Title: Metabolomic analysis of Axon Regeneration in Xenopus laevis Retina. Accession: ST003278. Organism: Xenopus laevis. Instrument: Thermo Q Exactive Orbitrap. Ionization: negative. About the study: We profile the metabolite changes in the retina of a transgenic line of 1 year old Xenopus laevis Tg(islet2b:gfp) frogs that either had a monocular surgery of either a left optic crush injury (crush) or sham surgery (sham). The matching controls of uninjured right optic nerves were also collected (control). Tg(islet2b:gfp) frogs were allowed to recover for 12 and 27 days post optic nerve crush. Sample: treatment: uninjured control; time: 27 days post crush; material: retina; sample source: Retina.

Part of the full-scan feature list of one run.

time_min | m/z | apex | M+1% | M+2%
2.72 | 91.0024 | 6.9e6 | - | -
2.73 | 172.0873 | 2.8e7 | 10 | -
2.73 | 218.0933 | 3.0e6 | 12 | -
2.73 | 214.1347 | 6.7e5 | 14 | -
2.73 | 186.1032 | 6.4e5 | 12 | -
2.73 | 200.1189 | 5.6e5 | 13 | -
2.73 | 256.0497 | 5.1e5 | 11 | 31
2.73 | 173.0845 | 2.9e5 | 12 | -
2.77 | 91.0024 | 8.5e6 | - | -
2.80 | 112.9844 | 1.9e6 | - | -
2.82 | 91.0024 | 1.2e7 | 3 | 1
2.82 | 80.9736 | 4.2e5 | - | -
2.84 | 91.0024 | 1.1e7 | 3 | 1
2.84 | 112.9844 | 2.1e6 | - | -
2.86 | 91.0025 | 1.5e7 | 2 | 1
2.87 | 134.8640 | 2.6e5 | - | -
2.89 | 91.0024 | 2.1e7 | - | -
2.93 | 91.0024 | 1.5e7 | 6 | 2
2.96 | 91.0024 | 4.4e7 | 1 | 1
2.96 | 172.0872 | 3.1e7 | 12 | -
2.96 | 82.9529 | 5.6e5 | - | -
2.98 | 173.0846 | 3.4e5 | - | -
3.00 | 186.1032 | 8.1e5 | 15 | -
3.03 | 91.0025 | 6.6e7 | 1 | -
3.03 | 132.8671 | 1.8e6 | - | -
3.03 | 200.1190 | 9.0e5 | - | -
3.03 | 105.0183 | 2.9e5 | - | -
3.07 | 172.0873 | 5.6e7 | 9 | -
3.07 | 190.9279 | 5.8e5 | - | -
3.07 | 193.8152 | 3.4e5 | - | -
3.08 | 91.0024 | 1.1e8 | 1 | -
3.08 | 112.9845 | 4.0e6 | - | -
3.08 | 132.8668 | 3.3e6 | - | -
3.08 | 92.0058 | 2.3e6 | - | -
3.08 | 134.8640 | 2.0e6 | - | -
3.08 | 173.0845 | 6.0e5 | - | -
3.08 | 80.9736 | 5.7e5 | - | -
3.12 | 164.8354 | 3.3e5 | - | -
3.15 | 91.0024 | 1.8e8 | 1 | 1
3.15 | 173.0908 | 1.8e7 | 5 | -
3.15 | 197.8077 | 1.4e7 | 2 | 46
3.15 | 112.9846 | 1.4e7 | 2 | 1
3.15 | 195.8106 | 1.0e7 | 2 | -
3.15 | 286.0815 | 6.0e6 | 11 | -
3.15 | 214.1349 | 4.1e6 | 14 | -
3.15 | 160.8415 | 4.0e6 | 2 | 95
3.15 | 186.1033 | 4.0e6 | 9 | -
3.15 | 92.0059 | 3.8e6 | - | -
3.15 | 200.1191 | 3.7e6 | 14 | -
3.15 | 136.8622 | 3.1e6 | - | -
3.15 | 208.0646 | 2.8e6 | 9 | 33
3.15 | 82.9530 | 2.3e6 | - | -
3.15 | 187.8607 | 2.2e6 | - | -
3.15 | 223.7985 | 2.2e6 | 4 | 54
3.15 | 235.0839 | 2.1e6 | 10 | -
3.15 | 256.0499 | 2.0e6 | 10 | 31
3.15 | 221.8006 | 2.0e6 | - | -
3.15 | 155.8735 | 1.7e6 | - | -
3.15 | 201.8019 | 1.3e6 | - | -
3.15 | 189.8578 | 1.3e6 | - | -
3.15 | 123.9012 | 1.3e6 | - | -
3.15 | 186.0017 | 1.1e6 | 5 | -
3.15 | 105.0183 | 8.7e5 | - | -
3.15 | 136.8612 | 8.0e5 | - | -
3.15 | 172.0916 | 7.8e5 | - | -
3.15 | 156.0561 | 7.2e5 | - | -
3.15 | 193.8154 | 6.7e5 | - | -
3.15 | 158.9904 | 6.7e5 | - | -
3.15 | 84.9500 | 6.7e5 | - | -
3.15 | 205.8395 | 6.3e5 | - | -
3.15 | 207.8366 | 5.9e5 | - | -
3.15 | 157.8718 | 5.9e5 | - | -
3.15 | 148.0067 | 5.6e5 | - | -
3.15 | 125.8994 | 5.1e5 | - | -
3.15 | 172.0909 | 4.8e5 | - | -
3.15 | 212.9791 | 4.5e5 | - | -
3.15 | 165.0007 | 4.1e5 | - | -
3.15 | 345.1840 | 3.9e5 | 16 | -
3.15 | 155.9699 | 3.7e5 | - | -
3.15 | 125.8983 | 3.6e5 | - | -
3.15 | 128.9587 | 3.4e5 | - | -
3.15 | 157.8705 | 3.0e5 | - | -
3.15 | 118.0136 | 3.0e5 | - | -
3.15 | 135.0039 | 2.9e5 | - | -
3.15 | 158.8461 | 2.6e5 | - | -
3.20 | 218.0932 | 1.3e7 | 11 | -
3.20 | 134.8639 | 2.9e6 | - | -
3.20 | 134.8649 | 1.9e6 | - | -
3.20 | 187.8604 | 8.6e5 | - | -
3.20 | 164.8353 | 6.3e5 | - | -
3.20 | 137.0081 | 5.9e5 | - | -
3.20 | 172.0833 | 5.6e5 | - | -
3.20 | 186.0014 | 4.9e5 | - | -
3.20 | 260.1406 | 4.2e5 | 12 | -
3.20 | 246.1248 | 4.1e5 | - | -
3.20 | 391.1892 | 4.0e5 | 22 | -
3.20 | 232.1091 | 3.7e5 | - | -
3.22 | 91.0024 | 6.3e7 | - | -
3.27 | 91.0024 | 1.6e8 | - | -
3.27 | 189.8576 | 4.7e5 | - | -
3.27 | 172.0835 | 3.5e5 | - | -
3.34 | 172.0872 | 7.7e7 | - | -
3.34 | 218.0933 | 1.2e7 | 12 | -
3.34 | 112.9845 | 6.0e6 | - | -
3.34 | 132.8669 | 5.4e6 | - | -
3.34 | 197.8075 | 4.4e6 | - | -
3.34 | 195.8104 | 3.3e6 | - | -
3.34 | 134.8640 | 2.8e6 | - | -
3.34 | 160.8413 | 2.1e6 | 3 | 97
3.34 | 186.1031 | 1.8e6 | 11 | -
3.34 | 286.0812 | 1.8e6 | 13 | -
3.34 | 136.8621 | 1.4e6 | - | -
3.34 | 187.8605 | 1.2e6 | - | -
3.34 | 105.0182 | 1.1e6 | - | -
3.34 | 190.9279 | 1.0e6 | - | -
3.34 | 223.7985 | 1.0e6 | - | -
3.34 | 82.9529 | 9.1e5 | - | -
3.34 | 208.0644 | 9.0e5 | 12 | 30
3.34 | 173.0844 | 8.5e5 | - | -
3.34 | 235.0836 | 7.2e5 | - | -
3.34 | 189.8575 | 6.7e5 | - | -
3.34 | 256.0496 | 6.7e5 | - | -
3.34 | 225.7955 | 6.3e5 | - | -
3.34 | 164.8354 | 6.3e5 | - | -
3.34 | 158.9903 | 5.9e5 | - | -
3.34 | 155.8733 | 5.7e5 | - | -
3.34 | 123.9010 | 4.7e5 | - | -
3.34 | 136.8610 | 4.6e5 | - | -
3.34 | 260.1407 | 4.2e5 | - | -
3.34 | 174.0940 | 4.2e5 | - | -
3.34 | 205.8393 | 4.1e5 | - | -
3.34 | 186.0014 | 4.0e5 | - | -
3.34 | 207.8364 | 3.6e5 | - | -
3.34 | 156.0559 | 3.2e5 | 15 | -
3.34 | 246.1249 | 3.1e5 | 15 | -
3.34 | 232.1090 | 3.1e5 | - | -
3.34 | 82.9707 | 2.9e5 | - | -
3.34 | 215.1381 | 2.5e5 | - | -
3.36 | 91.0024 | 1.5e8 | - | -
3.36 | 134.8642 | 2.9e6 | - | -
3.36 | 80.9736 | 1.1e6 | - | -
3.41 | 91.0023 | 1.9e8 | - | -
3.41 | 172.0872 | 3.4e7 | - | -
3.41 | 82.9706 | 3.7e5 | - | -
3.41 | 186.0014 | 3.1e5 | - | -
3.43 | 91.0024 | 1.9e8 | - | -
3.43 | 93.0066 | 2.7e6 | - | -
3.45 | 160.8415 | 1.1e6 | - | -
3.47 | 80.9736 | 2.4e6 | - | -
3.47 | 190.9278 | 7.0e5 | - | -
3.48 | 91.0023 | 4.6e8 | - | -
3.50 | 197.8074 | 6.0e6 | - | -
3.52 | 91.0024 | 5.7e8 | - | -
3.52 | 186.1030 | 2.0e6 | 16 | -
3.54 | 172.0872 | 9.7e7 | 10 | -
3.54 | 218.0932 | 1.5e7 | - | -
3.54 | 132.8668 | 2.3e6 | - | -
3.54 | 137.0081 | 2.2e6 | - | -
3.54 | 214.1346 | 2.1e6 | - | -
3.54 | 200.1188 | 2.1e6 | 12 | -
3.54 | 286.0811 | 1.4e6 | - | -
3.54 | 82.9528 | 1.1e6 | - | -
3.54 | 173.0843 | 1.1e6 | - | -
3.54 | 246.1247 | 5.0e5 | - | -
3.54 | 260.1406 | 4.5e5 | - | -
3.54 | 156.0557 | 3.7e5 | - | -
3.54 | 84.0078 | 3.2e5 | - | -
3.54 | 212.9787 | 2.9e5 | - | -
3.54 | 804.5772 | 2.7e5 | - | -
3.55 | 91.0023 | 6.6e8 | 0 | -
3.55 | 199.8045 | 4.1e6 | 3 | -
3.55 | 193.8150 | 4.3e5 | - | -
3.57 | 82.9706 | 1.1e6 | - | -
3.59 | 186.1030 | 1.6e6 | - | -
3.59 | 90.9780 | 2.7e5 | - | -
3.61 | 162.8382 | 9.0e5 | - | -
3.61 | 135.0748 | 3.6e5 | - | -
3.62 | 91.0023 | 6.8e8 | - | -
3.62 | 132.8668 | 1.7e6 | - | -
3.66 | 90.9930 | 9.9e5 | - | -
3.66 | 134.8650 | 4.8e5 | - | -
3.66 | 90.9975 | 4.4e5 | - | -
3.66 | 145.0497 | 4.0e5 | - | -
3.66 | 89.0231 | 3.2e5 | - | -
3.68 | 135.0748 | 4.5e5 | - | -
3.71 | 255.8221 | 8.6e5 | - | -
3.71 | 91.0178 | 3.3e5 | - | -
3.75 | 91.0023 | 7.1e8 | - | -
3.75 | 199.8045 | 4.9e6 | - | -
3.75 | 132.8668 | 1.9e6 | - | -
3.75 | 134.8638 | 1.1e6 | - | -
3.75 | 172.0912 | 4.5e5 | - | -
3.75 | 524.2786 | 4.5e5 | - | -
3.76 | 137.0081 | 1.8e6 | - | -
3.78 | 160.8415 | 9.7e5 | - | -
3.78 | 114.0163 | 7.4e5 | - | -
3.78 | 91.0116 | 7.3e5 | - | -
3.78 | 135.0748 | 4.6e5 | - | -
3.78 | 103.0137 | 4.0e5 | - | -
3.78 | 89.0232 | 3.8e5 | - | -
3.78 | 167.8359 | 3.0e5 | - | -
3.78 | 116.9274 | 3.0e5 | - | -
3.80 | 90.9937 | 9.1e5 | - | -
3.82 | 91.0118 | 7.0e5 | - | -
3.82 | 150.0412 | 4.3e5 | - | -
3.82 | 91.0127 | 3.4e5 | - | -
3.83 | 197.8074 | 1.2e7 | 2 | -
3.83 | 162.8382 | 1.2e6 | - | -
3.83 | 201.8016 | 1.1e6 | - | -
3.83 | 82.9529 | 1.1e6 | - | -
3.83 | 193.8150 | 5.5e5 | - | -
3.85 | 91.0023 | 7.6e8 | 0 | 1
3.85 | 105.0181 | 5.3e6 | - | -
3.85 | 257.8192 | 1.1e6 | - | -
3.85 | 255.8221 | 9.6e5 | - | -
3.85 | 88.0027 | 6.0e5 | - | -
3.85 | 91.9976 | 4.8e5 | - | -
3.85 | 259.8164 | 4.2e5 | - | -
3.87 | 195.8103 | 8.8e6 | - | -
3.89 | 134.8638 | 2.9e6 | - | -
3.89 | 186.1030 | 1.7e6 | - | -
3.89 | 172.0833 | 6.0e5 | - | -
3.90 | 91.0024 | 7.1e8 | - | -
3.90 | 189.8574 | 9.3e5 | - | -
3.90 | 189.9309 | 5.2e5 | - | -
3.92 | 138.8591 | 6.2e5 | - | -
3.94 | 156.0558 | 4.6e5 | - | -
3.94 | 128.9585 | 4.5e5 | - | -
3.96 | 190.9279 | 1.1e7 | 3 | 2
3.96 | 105.0181 | 7.0e6 | - | -
3.96 | 137.0081 | 3.0e6 | 4 | -
3.96 | 146.9377 | 1.9e6 | - | -
3.96 | 189.9310 | 1.5e6 | - | -
3.96 | 235.9260 | 1.3e6 | - | -
3.96 | 204.9437 | 1.3e6 | - | -
3.96 | 249.9418 | 6.7e5 | - | -
3.96 | 188.9325 | 5.8e5 | - | -
3.96 | 148.0064 | 4.4e5 | - | -
3.96 | 145.9408 | 2.8e5 | - | -
3.97 | 91.0024 | 7.3e8 | - | -
3.97 | 134.8639 | 1.3e7 | - | -
3.97 | 82.9529 | 2.1e6 | - | -
3.97 | 173.0842 | 1.1e6 | 12 | -
3.97 | 205.8392 | 9.8e5 | - | -
3.97 | 170.8701 | 5.7e5 | - | -
3.97 | 123.9010 | 5.6e5 | - | -
3.97 | 84.9499 | 5.5e5 | - | -
3.97 | 178.8148 | 3.7e5 | - | -
3.97 | 209.8334 | 3.5e5 | - | -
3.97 | 180.8989 | 3.4e5 | - | -
3.97 | 172.8671 | 2.7e5 | - | -
3.97 | 176.8167 | 2.7e5 | - | -
3.99 | 172.0872 | 1.2e8 | - | -
3.99 | 132.8668 | 2.3e7 | - | -
3.99 | 218.0932 | 2.0e7 | 12 | 1
3.99 | 112.9844 | 9.7e6 | 2 | -
3.99 | 134.8648 | 8.5e6 | - | -
3.99 | 136.8621 | 6.3e6 | - | -
3.99 | 286.0811 | 4.2e6 | 13 | -
3.99 | 256.0495 | 2.7e6 | 9 | 30
3.99 | 186.1031 | 2.5e6 | - | -
3.99 | 187.8605 | 2.5e6 | - | -
3.99 | 136.8609 | 2.2e6 | - | -
3.99 | 235.0835 | 1.7e6 | 16 | -
3.99 | 189.8575 | 1.5e6 | - | -
3.99 | 221.8003 | 1.3e6 | - | -
3.99 | 155.8733 | 1.1e6 | - | -
3.99 | 138.8591 | 1.0e6 | - | -
3.99 | 223.7983 | 1.0e6 | 11 | 56
3.99 | 158.9902 | 9.6e5 | - | -
3.99 | 232.1090 | 6.4e5 | - | -
3.99 | 246.1248 | 6.0e5 | - | -
3.99 | 174.0940 | 6.0e5 | - | -
3.99 | 260.1406 | 5.7e5 | 18 | -
3.99 | 157.8716 | 4.2e5 | - | -
3.99 | 391.1893 | 4.2e5 | - | -
3.99 | 212.9788 | 3.9e5 | - | -
3.99 | 215.1380 | 3.8e5 | - | -
3.99 | 305.9634 | 3.2e5 | - | -
3.99 | 307.9610 | 3.2e5 | - | -
3.99 | 214.8796 | 2.9e5 | - | -
3.99 | 157.8705 | 2.9e5 | - | -
3.99 | 135.9700 | 2.7e5 | - | -
4.01 | 160.8415 | 4.1e6 | - | -
4.03 | 88.0027 | 5.6e5 | - | -
4.03 | 91.0177 | 5.0e5 | - | -
4.03 | 90.9956 | 4.0e5 | - | -
4.03 | 90.9866 | 3.4e5 | - | -
4.04 | 218.0932 | 8.5e6 | - | -
4.06 | 91.0024 | 7.0e8 | 0 | -
4.06 | 82.9706 | 1.2e6 | - | -
4.06 | 150.0412 | 3.6e5 | - | -
4.08 | 187.8604 | 2.1e6 | - | -
4.08 | 173.0843 | 7.4e5 | - | -
4.08 | 135.0748 | 5.7e5 | - | -
4.09 | 190.9279 | 5.0e6 | - | -
4.09 | 160.8415 | 4.9e6 | - | -
4.09 | 164.8353 | 1.7e6 | 4 | -
4.09 | 223.7983 | 4.0e5 | - | -
4.09 | 157.8717 | 2.8e5 | - | -
4.11 | 91.0023 | 7.5e8 | 0 | 1
4.11 | 92.0057 | 1.7e7 | - | -
4.11 | 189.8575 | 1.2e6 | - | -
4.13 | 91.0024 | 7.2e8 | 0 | 1
4.13 | 160.8412 | 6.7e6 | - | -
4.15 | 162.8383 | 6.2e6 | - | -
4.15 | 137.0081 | 3.1e6 | - | -
4.15 | 187.8604 | 1.5e6 | - | -
4.15 | 173.0844 | 5.8e5 | - | -
4.16 | 134.8649 | 5.1e6 | - | -
4.16 | 82.9529 | 1.0e6 | - | -
4.16 | 91.0177 | 3.7e5 | - | -
4.16 | 106.0215 | 3.1e5 | - | -
4.16 | 90.9864 | 3.0e5 | - | -
4.16 | 166.8324 | 2.6e5 | - | -
4.18 | 90.9935 | 1.2e6 | - | -
4.18 | 90.9874 | 4.1e5 | - | -
4.20 | 90.9973 | 4.9e5 | - | -
4.20 | 91.0180 | 3.7e5 | - | -
4.20 | 92.0085 | 3.1e5 | - | -
4.22 | 160.8413 | 6.3e6 | - | -
4.22 | 162.8383 | 5.9e6 | - | -
4.22 | 82.9706 | 1.4e6 | - | -
4.22 | 90.9940 | 8.5e5 | - | -
4.22 | 158.8459 | 3.9e5 | - | -
4.22 | 90.9866 | 2.8e5 | - | -
4.23 | 91.0111 | 1.0e6 | - | -
4.27 | 91.0024 | 7.0e8 | - | -
4.30 | 91.0024 | 7.1e8 | - | -
4.30 | 162.8383 | 2.3e6 | - | -
4.30 | 75.0075 | 6.2e5 | - | -
4.32 | 91.0024 | 6.7e8 | - | -
4.32 | 134.8934 | 2.8e5 | - | -
4.34 | 112.9845 | 5.5e6 | - | -
4.34 | 160.8412 | 2.1e6 | - | -
4.34 | 210.0613 | 1.3e6 | - | -
4.36 | 209.0676 | 4.4e5 | - | -
4.36 | 174.9554 | 3.8e5 | - | -
4.37 | 91.0024 | 7.3e8 | 0 | -
4.37 | 199.8045 | 8.7e6 | - | -
4.37 | 193.8150 | 1.0e6 | - | -
4.37 | 84.0078 | 6.5e5 | - | -
4.39 | 172.0873 | 4.7e7 | - | -
4.39 | 257.8193 | 2.6e6 | - | -
4.39 | 255.8222 | 2.6e6 | - | -
4.39 | 144.9225 | 1.0e6 | - | -
4.39 | 186.1031 | 1.0e6 | - | -
4.39 | 173.0844 | 4.4e5 | - | -
4.41 | 259.8164 | 8.9e5 | - | -
4.41 | 169.8328 | 6.2e5 | - | -
4.41 | 167.8359 | 6.0e5 | - | -
4.41 | 189.9204 | 3.3e5 | - | -
4.41 | 91.0263 | 2.9e5 | - | -
4.43 | 135.0748 | 5.5e5 | - | -
4.43 | 145.0497 | 2.9e5 | - | -
4.43 | 159.8443 | 2.9e5 | - | -
4.44 | 91.0024 | 6.8e8 | 0 | -
4.48 | 91.0024 | 7.1e8 | 0 | -
4.48 | 137.0082 | 2.1e6 | - | -
4.48 | 189.9205 | 4.9e5 | - | -
4.48 | 135.8938 | 3.4e5 | - | -
4.51 | 179.8916 | 8.3e5 | - | -
4.53 | 91.0024 | 7.3e8 | 0 | -
4.53 | 144.9225 | 4.9e6 | - | -
4.53 | 135.0748 | 6.1e5 | - | -
4.57 | 91.0024 | 7.1e8 | 2 | -
4.58 | 132.9224 | 7.2e5 | - | -
4.58 | 132.8992 | 3.7e5 | - | -
4.60 | 91.0024 | 6.9e8 | - | -
4.62 | 134.8937 | 9.4e6 | - | -
4.62 | 144.9225 | 6.9e6 | 1 | 3
4.62 | 173.0907 | 3.7e6 | - | -
4.62 | 136.8907 | 3.1e6 | - | -
4.62 | 115.9196 | 2.4e6 | - | -
4.62 | 116.9274 | 2.0e6 | - | -
4.62 | 82.9707 | 2.0e6 | - | -
4.62 | 153.8677 | 1.6e6 | - | -
4.62 | 179.8917 | 1.4e6 | - | -
4.62 | 135.8938 | 1.0e6 | - | -
4.62 | 189.9206 | 9.7e5 | - | -
4.62 | 145.9227 | 6.9e5 | 11 | -
4.62 | 181.8887 | 4.7e5 | - | -
4.62 | 171.8598 | 4.6e5 | - | -
4.62 | 307.9903 | 4.4e5 | - | -
4.62 | 142.9281 | 3.7e5 | - | -
4.62 | 99.9246 | 3.4e5 | - | -
4.62 | 140.9851 | 2.8e5 | - | -
4.64 | 91.0024 | 6.4e8 | - | -
4.64 | 155.8648 | 1.0e6 | - | -
4.64 | 169.8628 | 6.1e5 | - | -
4.64 | 137.8909 | 3.7e5 | - | -
4.67 | 91.0024 | 6.6e8 | - | -
4.67 | 135.0748 | 4.8e5 | - | -
4.69 | 80.9736 | 5.7e6 | 1 | 33
4.69 | 134.8637 | 1.3e6 | - | -
4.69 | 196.8109 | 5.2e5 | - | -
4.69 | 441.6814 | 4.1e5 | - | -
4.69 | 439.6846 | 3.8e5 | - | -
4.69 | 443.6787 | 2.8e5 | - | -
4.71 | 162.8383 | 1.9e7 | - | -
